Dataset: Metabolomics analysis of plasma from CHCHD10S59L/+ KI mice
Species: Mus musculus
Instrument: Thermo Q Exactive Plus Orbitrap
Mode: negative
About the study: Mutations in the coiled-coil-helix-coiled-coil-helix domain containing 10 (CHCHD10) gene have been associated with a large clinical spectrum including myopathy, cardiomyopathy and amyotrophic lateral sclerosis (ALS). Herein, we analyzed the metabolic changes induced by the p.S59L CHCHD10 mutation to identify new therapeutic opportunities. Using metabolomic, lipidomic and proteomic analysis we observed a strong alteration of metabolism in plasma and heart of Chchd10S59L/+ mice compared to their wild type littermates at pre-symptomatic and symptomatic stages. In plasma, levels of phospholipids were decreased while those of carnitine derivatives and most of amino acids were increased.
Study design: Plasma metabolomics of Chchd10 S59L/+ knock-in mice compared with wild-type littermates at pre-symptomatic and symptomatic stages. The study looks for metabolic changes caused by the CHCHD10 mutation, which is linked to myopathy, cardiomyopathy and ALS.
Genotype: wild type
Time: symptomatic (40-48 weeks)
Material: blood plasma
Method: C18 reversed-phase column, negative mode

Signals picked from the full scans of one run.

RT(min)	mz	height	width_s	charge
1.46	134.894	6.1e6	3	-
1.46	352.997	5.8e6	8	-
1.46	354.994	3.2e6	8	1
1.46	136.891	1.8e6	3	-
1.47	180.066	8.7e6	3	1
1.50	168.835	1.3e6	8	-
1.50	170.832	2.0e6	8	-
1.51	166.017	3.7e6	11	-
1.52	353.011	2.3e6	9	-
1.56	145.013	2.2e6	10	-
1.58	220.814	1.8e6	6	-
1.59	218.817	1.8e6	7	-
1.60	369.006	7.8e6	21	-
1.60	115.003	1.8e6	5	1
1.61	288.877	3.1e6	6	1
1.62	151.025	1.7e7	5	-
1.64	128.034	4.8e7	6	1
1.64	130.086	1.4e6	3	1
1.64	227.960	1.3e6	3	-
1.65	117.018	2.6e7	4	1
1.65	254.982	2.0e6	5	1
1.65	73.028	2.0e6	4	1
1.65	136.891	1.5e6	3	-
1.66	134.894	4.9e6	3	-
1.68	277.861	1.4e6	6	1
1.79	205.839	2.0e6	11	-
1.81	207.836	2.1e6	11	-
1.85	279.039	1.5e6	5	-
1.86	243.062	7.4e6	4	1
1.86	289.068	1.3e6	5	1
1.91	259.999	4.5e6	3	1
1.92	103.039	3.7e7	5	1
1.92	227.905	8.8e6	5	1
1.92	247.963	5.4e6	6	1
1.92	237.934	1.9e6	5	1
1.93	253.919	2.7e6	5	1
2.03	611.145	1.5e6	6	1
2.26	68.994	1.8e6	18	-
2.32	103.039	1.3e7	6	1
2.41	241.882	3.2e6	57	-
